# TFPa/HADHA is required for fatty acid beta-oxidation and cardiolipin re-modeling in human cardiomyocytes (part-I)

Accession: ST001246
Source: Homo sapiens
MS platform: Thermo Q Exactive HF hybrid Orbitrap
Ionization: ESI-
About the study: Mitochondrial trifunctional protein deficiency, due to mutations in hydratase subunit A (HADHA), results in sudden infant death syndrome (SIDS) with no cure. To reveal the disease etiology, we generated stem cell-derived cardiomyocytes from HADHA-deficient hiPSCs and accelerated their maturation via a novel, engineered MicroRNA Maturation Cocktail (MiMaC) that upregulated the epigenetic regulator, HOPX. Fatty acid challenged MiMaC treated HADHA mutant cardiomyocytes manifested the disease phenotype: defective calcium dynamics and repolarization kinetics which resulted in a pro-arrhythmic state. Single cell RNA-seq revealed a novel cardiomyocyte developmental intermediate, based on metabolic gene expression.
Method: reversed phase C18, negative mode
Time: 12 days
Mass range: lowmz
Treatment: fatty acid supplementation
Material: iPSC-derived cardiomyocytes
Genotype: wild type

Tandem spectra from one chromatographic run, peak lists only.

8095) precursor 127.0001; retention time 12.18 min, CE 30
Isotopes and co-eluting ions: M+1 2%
mz:90.4056 | intensity:77; mz:97.4455 | intensity:75; mz:99.4166 | intensity:92; mz:104.8278 | intensity:100; mz:108.2341 | intensity:75

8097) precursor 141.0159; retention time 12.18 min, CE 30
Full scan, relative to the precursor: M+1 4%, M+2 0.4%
mz:81.4265 | intensity:95; mz:94.4656 | intensity:92; mz:96.1178 | intensity:100; mz:97.6907 | intensity:88; mz:100.9328 | intensity:95; mz:108.1223 | intensity:98; mz:122.2116 | intensity:89

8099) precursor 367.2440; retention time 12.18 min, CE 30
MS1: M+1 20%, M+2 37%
mz:85.2302 | intensity:25; mz:138.6481 | intensity:23; mz:217.6683 | intensity:100

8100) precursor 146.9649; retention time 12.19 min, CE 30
mz:72.0331 | intensity:75; mz:91.3202 | intensity:88; mz:104.6133 | intensity:74; mz:118.8221 | intensity:71; mz:119.3057 | intensity:100

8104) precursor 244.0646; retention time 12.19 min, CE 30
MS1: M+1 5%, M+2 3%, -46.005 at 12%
mz:100.9324 | intensity:42; mz:115.9195 | intensity:100; mz:116.9274 | intensity:5; mz:132.9228 | intensity:4; mz:158.9746 | intensity:39; mz:184.0429 | intensity:25; mz:217.9006 | intensity:10

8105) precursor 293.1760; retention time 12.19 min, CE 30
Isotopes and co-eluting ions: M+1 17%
mz:71.0126 | intensity:7; mz:96.9590 | intensity:5; mz:192.1153 | intensity:4; mz:193.1599 | intensity:9; mz:220.1465 | intensity:33; mz:221.1544 | intensity:100; mz:236.1052 | intensity:99; mz:293.1779 | intensity:34

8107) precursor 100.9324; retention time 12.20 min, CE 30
mz:99.9246 | intensity:42; mz:100.9324 | intensity:100

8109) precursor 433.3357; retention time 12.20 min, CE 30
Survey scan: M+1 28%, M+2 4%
mz:73.3076 | intensity:9; mz:74.2047 | intensity:9; mz:103.6689 | intensity:9; mz:153.3134 | intensity:10; mz:213.3649 | intensity:100; mz:244.9764 | intensity:15; mz:331.2674 | intensity:65; mz:373.3131 | intensity:53

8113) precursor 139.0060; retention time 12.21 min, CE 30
mz:96.9589 | intensity:100; mz:139.0060 | intensity:39

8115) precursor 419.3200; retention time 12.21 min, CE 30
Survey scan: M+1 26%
mz:71.0128 | intensity:61; mz:113.0592 | intensity:100; mz:247.0643 | intensity:70; mz:366.7560 | intensity:71

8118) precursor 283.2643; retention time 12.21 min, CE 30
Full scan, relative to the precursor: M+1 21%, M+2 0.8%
mz:214.1627 | intensity:1; mz:283.2643 | intensity:100

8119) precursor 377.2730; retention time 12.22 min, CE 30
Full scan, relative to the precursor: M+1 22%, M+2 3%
mz:158.8979 | intensity:24; mz:164.3276 | intensity:21; mz:175.6062 | intensity:19; mz:216.2683 | intensity:100; mz:247.5076 | intensity:21
